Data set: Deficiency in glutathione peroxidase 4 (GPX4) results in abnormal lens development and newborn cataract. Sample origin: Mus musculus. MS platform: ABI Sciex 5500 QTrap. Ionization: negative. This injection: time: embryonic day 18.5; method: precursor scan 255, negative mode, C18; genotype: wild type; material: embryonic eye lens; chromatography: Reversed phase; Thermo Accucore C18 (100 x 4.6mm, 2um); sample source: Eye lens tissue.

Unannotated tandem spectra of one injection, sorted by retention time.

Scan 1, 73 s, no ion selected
343.2: 100
380.2: 100
405.7: 50
452.0: 40
477.3: 60

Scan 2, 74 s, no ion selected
304.0: 43
333.5: 14
358.3: 71
379.6: 100
398.0: 50
404.0: 14
418.7: 29
431.1: 61
458.8: 32
537.4: 18

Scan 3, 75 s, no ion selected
321.6: 100
326.8: 25
339.2: 34
350.5: 6
380.8: 31
420.0: 25
434.0: 12
441.2: 62
568.0: 84

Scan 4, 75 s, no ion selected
320.8: 30
350.9: 55
356.3: 24
360.9: 100
410.0: 12
512.4: 18
545.4: 15

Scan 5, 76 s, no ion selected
323.2: 25
353.2: 25
359.0: 56
386.5: 6
445.1: 100

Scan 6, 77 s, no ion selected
366.5: 74
385.6: 70
442.2: 17
462.4: 43
637.9: 100

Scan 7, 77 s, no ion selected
314.2: 20
318.2: 20
343.3: 15
354.4: 50
404.7: 100
428.4: 50

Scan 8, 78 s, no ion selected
369.7: 30
399.4: 90
406.0: 40
434.6: 45
445.2: 100
574.0: 45

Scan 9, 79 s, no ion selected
320.8: 22
335.2: 44
359.2: 100
380.8: 56
406.6: 33
454.0: 44
486.7: 33
492.5: 11
585.0: 67

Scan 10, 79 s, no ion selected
399.2: 50
406.0: 80
421.3: 100
499.5: 10
518.8: 50
606.0: 20

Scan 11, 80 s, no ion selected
313.9: 62
322.6: 100
354.5: 92
358.7: 50
422.6: 21
502.0: 17

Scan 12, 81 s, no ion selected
302.8: 19
354.1: 100
359.1: 88
370.6: 14
404.5: 9
459.3: 14
541.0: 9

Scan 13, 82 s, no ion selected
319.1: 67
462.6: 67
515.0: 100

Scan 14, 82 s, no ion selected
358.8: 19
389.2: 24
407.0: 100
418.9: 33
634.0: 38

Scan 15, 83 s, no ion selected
320.5: 20
339.6: 50
403.2: 100
418.3: 15
427.6: 25
446.9: 30
532.5: 10

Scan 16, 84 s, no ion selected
321.0: 30
359.2: 93
512.8: 100

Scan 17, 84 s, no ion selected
318.0: 93
359.6: 100
411.0: 29
535.0: 71
555.0: 10
698.5: 5

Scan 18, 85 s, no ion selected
322.0: 38
362.0: 57
377.6: 48
392.0: 100
398.9: 29
494.5: 57
505.6: 48
512.2: 19
949.2: 38

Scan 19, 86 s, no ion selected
321.8: 58
359.5: 83
364.0: 33
379.0: 100
392.0: 75
446.0: 100
492.0: 67
516.0: 33

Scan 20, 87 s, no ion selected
358.9: 90
441.6: 100

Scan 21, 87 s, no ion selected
319.5: 22
324.4: 28
340.0: 44
354.8: 100
359.3: 78

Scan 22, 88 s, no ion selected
323.8: 19
340.2: 19
358.8: 38
437.5: 31
472.5: 100

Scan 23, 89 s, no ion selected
359.7: 100
411.9: 33
420.6: 39

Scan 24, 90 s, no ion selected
320.0: 83
326.0: 100

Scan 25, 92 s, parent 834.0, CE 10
328.8: 12
380.9: 4
386.6: 4
388.6: 4
442.7: 9
444.6: 27
446.6: 14
448.7: 5
456.6: 14
500.6: 4
502.5: 36
504.5: 100
512.5: 23
514.6: 28
515.8: 4
522.6: 5
522.8: 8
562.5: 34
564.4: 4
570.5: 17
572.5: 11
580.5: 5
709.9: 5
738.3: 4
790.2: 5
796.3: 13
800.3: 4
833.8: 12

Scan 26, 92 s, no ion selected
535.0: 100

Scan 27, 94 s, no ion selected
354.6: 100

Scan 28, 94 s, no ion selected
358.8: 83
486.4: 42
983.0: 100

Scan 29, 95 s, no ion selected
345.6: 56
556.0: 100
835.2: 44
844.7: 33

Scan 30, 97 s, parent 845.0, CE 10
305.0: 25
311.0: 19
326.7: 22
329.1: 21
369.0: 49
375.2: 18
377.0: 31
379.0: 34
385.1: 21
454.9: 23
488.9: 21
504.6: 100
524.5: 24
531.0: 27
549.0: 21
557.0: 21
601.0: 24
611.0: 20
620.9: 21
640.9: 41
660.9: 19
684.8: 35
744.9: 22
764.9: 45
794.3: 30
804.9: 22
824.8: 54
844.8: 40

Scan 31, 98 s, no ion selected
321.2: 80
359.6: 76
384.8: 100

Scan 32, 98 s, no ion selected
302.7: 50
382.6: 100
405.2: 33
410.3: 25
418.6: 50
548.0: 75

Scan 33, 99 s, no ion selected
304.5: 75
342.2: 100
358.5: 25
368.0: 75
455.8: 100

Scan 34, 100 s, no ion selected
344.8: 40
379.3: 30
441.2: 75
530.0: 20
692.6: 30
702.0: 100

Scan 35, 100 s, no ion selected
338.5: 54
360.0: 15
390.2: 100
456.0: 92
471.3: 12

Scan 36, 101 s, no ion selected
339.8: 100
359.7: 25
427.1: 80
478.0: 20

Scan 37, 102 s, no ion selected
302.0: 30
358.7: 40
404.8: 100
411.9: 75

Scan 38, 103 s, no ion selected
406.7: 100

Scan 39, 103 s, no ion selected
302.2: 12
313.2: 12
339.2: 100
358.8: 15
399.5: 6
427.5: 12

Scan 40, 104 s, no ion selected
301.3: 75
324.0: 100
339.6: 75
385.4: 75
482.5: 25

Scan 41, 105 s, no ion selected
333.1: 20
340.5: 100
386.5: 60

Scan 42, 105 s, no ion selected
301.7: 25
312.6: 50
323.2: 67
343.1: 100
370.7: 50
419.5: 17
511.7: 25

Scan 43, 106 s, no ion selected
303.4: 20
394.6: 17
451.2: 13
468.6: 100
491.8: 33

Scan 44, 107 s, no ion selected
301.8: 89
321.0: 100
339.2: 50
352.2: 22
358.6: 33
589.6: 67

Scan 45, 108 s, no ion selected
314.5: 16
322.5: 56
340.6: 24
359.2: 100
399.1: 92

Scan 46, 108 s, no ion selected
338.6: 100
362.6: 100

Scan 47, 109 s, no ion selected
319.7: 82
343.2: 54
345.8: 45
358.5: 73
366.2: 18
413.3: 14
427.6: 100
470.2: 36

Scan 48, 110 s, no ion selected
321.1: 100
358.4: 79
384.8: 12
423.4: 18
429.0: 36
434.0: 12
438.2: 30
463.7: 9
496.4: 15
832.6: 30

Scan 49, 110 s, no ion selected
319.1: 56
339.4: 19
359.1: 100
370.2: 16
404.5: 50
418.2: 94
428.9: 38
434.6: 19
466.9: 44
484.3: 44
532.8: 12

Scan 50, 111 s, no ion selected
319.2: 100
339.2: 17
358.0: 90
380.6: 40
390.0: 13
421.0: 30
472.4: 40
532.4: 17

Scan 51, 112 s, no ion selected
322.3: 59
358.4: 100
388.0: 19
403.3: 22
421.7: 6
485.0: 50
545.4: 22
570.8: 15
